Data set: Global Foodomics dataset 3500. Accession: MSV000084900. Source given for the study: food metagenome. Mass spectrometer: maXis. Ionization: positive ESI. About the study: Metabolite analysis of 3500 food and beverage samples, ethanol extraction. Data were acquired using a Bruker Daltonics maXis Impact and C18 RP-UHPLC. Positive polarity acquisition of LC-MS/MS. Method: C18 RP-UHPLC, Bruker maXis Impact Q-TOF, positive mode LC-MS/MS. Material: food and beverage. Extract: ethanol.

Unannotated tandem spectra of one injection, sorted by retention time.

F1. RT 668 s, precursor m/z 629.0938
# Mass,abundance
629.093,1.000
447.293,0.060
409.266,0.045
563.384,0.043
505.342,0.043
496.326,0.033
409.764,0.032
389.254,0.032
380.241,0.030
438.282,0.026
514.264,0.025
380.743,0.020
371.233,0.019

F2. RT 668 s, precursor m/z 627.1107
# Mass,abundance
624.034,1.000
563.372,0.188
389.251,0.174
505.337,0.167
467.304,0.144
467.801,0.128
496.315,0.128
438.796,0.126
371.245,0.117
624.373,0.117
313.195,0.113
625.386,0.112
447.303,0.110
429.289,0.108

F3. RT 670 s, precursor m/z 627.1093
# Mass,abundance
624.034,1.000
409.262,0.230
389.253,0.178
447.293,0.166
467.311,0.166
438.290,0.141
351.236,0.130
505.343,0.126
448.302,0.118
563.385,0.118
623.034,0.112
624.386,0.109
480.001,0.107
621.422,0.107

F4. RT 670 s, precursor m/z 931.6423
# Mass,abundance
931.643,1.000
679.455,0.038
157.125,0.035
117.091,0.034
505.343,0.031
389.257,0.031
447.293,0.030
621.418,0.029
737.498,0.025
186.126,0.023
853.566,0.022
175.137,0.021
273.187,0.019
795.529,0.019

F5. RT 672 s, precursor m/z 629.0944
# Mass,abundance
629.092,1.000
447.294,0.041
438.290,0.038
380.248,0.035
563.373,0.032
409.266,0.031
351.228,0.025
389.251,0.025
505.331,0.025
467.308,0.024
117.093,0.024
525.860,0.021
621.421,0.021
438.797,0.019

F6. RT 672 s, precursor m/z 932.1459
# Mass,abundance
932.144,1.000
930.625,0.082
621.420,0.059
679.465,0.039
563.379,0.037
175.133,0.030
447.295,0.030
186.127,0.029
505.335,0.029
737.503,0.029
117.090,0.028
157.103,0.023
389.251,0.021
853.567,0.021

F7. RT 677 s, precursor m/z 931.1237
# Mass,abundance
931.116,1.000
707.470,0.073
649.413,0.065
563.378,0.063
823.545,0.056
928.136,0.054
621.423,0.050
591.376,0.048
475.286,0.044
533.329,0.041
765.501,0.034
881.576,0.033
417.255,0.031
928.652,0.031

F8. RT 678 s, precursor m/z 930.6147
# Mass,abundance
930.615,1.000
707.450,0.044
99.081,0.037
533.326,0.034
765.485,0.034
591.368,0.031
200.124,0.031
823.538,0.030
928.129,0.030
475.287,0.029
649.414,0.027
881.581,0.027
928.659,0.025
117.094,0.025

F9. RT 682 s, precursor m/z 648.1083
# Mass,abundance
648.108,1.000
264.269,0.188
337.107,0.067
467.315,0.042
563.380,0.041
389.259,0.040
447.292,0.038
117.093,0.037
282.279,0.037
409.263,0.036
380.246,0.035
621.406,0.035
186.119,0.034
175.132,0.030

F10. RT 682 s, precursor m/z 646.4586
# Mass,abundance
264.267,1.000
447.292,0.567
438.286,0.505
563.377,0.459
389.253,0.456
337.105,0.437
409.272,0.362
117.089,0.339
467.811,0.329
380.244,0.316
621.418,0.300
505.328,0.280
622.445,0.274
467.308,0.267

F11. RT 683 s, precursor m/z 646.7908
# Mass,abundance
264.268,1.000
389.250,0.991
409.264,0.858
621.411,0.803
563.372,0.651
447.298,0.624
505.323,0.619
282.282,0.560
496.328,0.519
175.138,0.454
622.419,0.449
380.245,0.445
337.105,0.399
252.270,0.390

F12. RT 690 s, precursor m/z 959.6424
# Mass,abundance
959.641,1.000
389.248,0.089
957.668,0.084
823.536,0.077
99.083,0.069
186.121,0.069
621.422,0.067
591.382,0.061
881.577,0.058
957.165,0.058
117.092,0.056
853.588,0.056
115.077,0.054
901.719,0.054

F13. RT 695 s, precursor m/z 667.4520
# Mass,abundance
667.453,1.000
380.243,0.070
438.297,0.054
648.453,0.051
525.351,0.048
409.273,0.047

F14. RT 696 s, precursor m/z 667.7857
# Mass,abundance
667.787,1.000
622.023,0.066
387.234,0.031

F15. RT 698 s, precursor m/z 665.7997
# Mass,abundance
409.264,1.000
438.287,0.837
475.286,0.820
496.331,0.820
563.390,0.809
380.251,0.730
525.353,0.668
99.081,0.657
447.308,0.635
447.278,0.556
651.769,0.551
429.287,0.540
467.305,0.534
505.341,0.500

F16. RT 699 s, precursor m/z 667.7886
# Mass,abundance
667.786,1.000
467.309,0.064
438.292,0.048
409.264,0.037
389.254,0.037
117.092,0.032
447.288,0.030
525.854,0.028
423.264,0.027
563.376,0.027
554.371,0.024
621.419,0.021
448.299,0.021
505.334,0.021

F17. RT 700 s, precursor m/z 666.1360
# Mass,abundance
438.290,1.000
505.337,0.715
447.292,0.647
389.253,0.611
591.375,0.601
467.807,0.473
651.775,0.463
621.414,0.453
380.245,0.426
574.386,0.359
371.248,0.329
409.267,0.325
525.846,0.312
215.141,0.305

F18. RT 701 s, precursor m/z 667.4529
# Mass,abundance
667.452,1.000
409.266,0.033
563.375,0.030
447.285,0.027
389.253,0.027
467.311,0.026
438.293,0.025
380.252,0.024
496.336,0.022
351.220,0.020
117.092,0.019
525.343,0.018
651.773,0.017
429.276,0.017

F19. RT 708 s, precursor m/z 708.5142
# Mass,abundance
607.393,1.000
551.329,0.997
663.456,0.913
495.265,0.576
664.458,0.449
608.397,0.435
552.334,0.334
708.516,0.237
496.270,0.198
665.460,0.104
609.402,0.102
553.338,0.068
439.212,0.063
664.372,0.036

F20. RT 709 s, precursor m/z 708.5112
# Mass,abundance
607.392,1.000
551.328,0.838
663.453,0.810
495.267,0.633
608.395,0.434
664.457,0.405
552.333,0.342
496.268,0.207
708.513,0.155
439.206,0.107
665.460,0.104
553.340,0.079
609.399,0.077
497.273,0.036

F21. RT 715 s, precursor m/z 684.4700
# Mass,abundance
671.117,1.000
175.132,0.854
409.266,0.826
411.344,0.819
423.262,0.812
438.285,0.806
649.410,0.792
670.794,0.736
380.254,0.722
467.311,0.722
533.333,0.708
510.326,0.674
496.336,0.660
475.286,0.618

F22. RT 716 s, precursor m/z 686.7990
# Mass,abundance
686.798,1.000
411.344,0.050
563.378,0.041
439.378,0.041
389.253,0.033
679.458,0.032
409.266,0.032
467.408,0.030
447.297,0.029
99.082,0.028
475.284,0.028
671.126,0.028
417.256,0.027
525.858,0.027

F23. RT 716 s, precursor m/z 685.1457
# Mass,abundance
671.109,1.000
467.305,0.936
679.458,0.902
670.783,0.822
682.610,0.799
411.348,0.793
438.295,0.787
409.266,0.758
423.266,0.690
351.224,0.661
683.460,0.638
563.370,0.598
439.389,0.488
533.325,0.488

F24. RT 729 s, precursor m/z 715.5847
# Mass,abundance
715.582,1.000
437.363,0.085
411.351,0.080
712.433,0.063
577.521,0.062
599.493,0.042
412.352,0.042

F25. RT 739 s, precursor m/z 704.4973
# Mass,abundance
409.265,1.000
505.340,0.881
351.226,0.825
389.249,0.825
438.287,0.737
679.462,0.711
215.143,0.706
563.385,0.706
380.243,0.593
621.420,0.557
496.327,0.552
447.289,0.469
564.381,0.392

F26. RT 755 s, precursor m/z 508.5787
# Mass,abundance
508.582,1.000
492.550,0.035
254.291,0.030
286.313,0.030

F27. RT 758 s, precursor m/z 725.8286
# Mass,abundance
725.829,1.000
467.318,0.058
685.433,0.056
447.289,0.052
621.414,0.043

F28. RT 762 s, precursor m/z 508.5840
# Mass,abundance
508.582,1.000
256.261,0.029

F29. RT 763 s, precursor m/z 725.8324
# Mass,abundance
725.830,1.000
685.441,0.051
380.241,0.045
496.332,0.042
563.379,0.033
467.307,0.031
409.270,0.030
389.257,0.027
686.424,0.027
157.104,0.027
525.847,0.024
438.286,0.024
351.237,0.023

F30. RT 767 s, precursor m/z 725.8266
# Mass,abundance
725.830,1.000
685.436,0.055
467.308,0.044
438.285,0.043
496.337,0.040
409.268,0.038
554.374,0.038
621.414,0.035
447.295,0.030
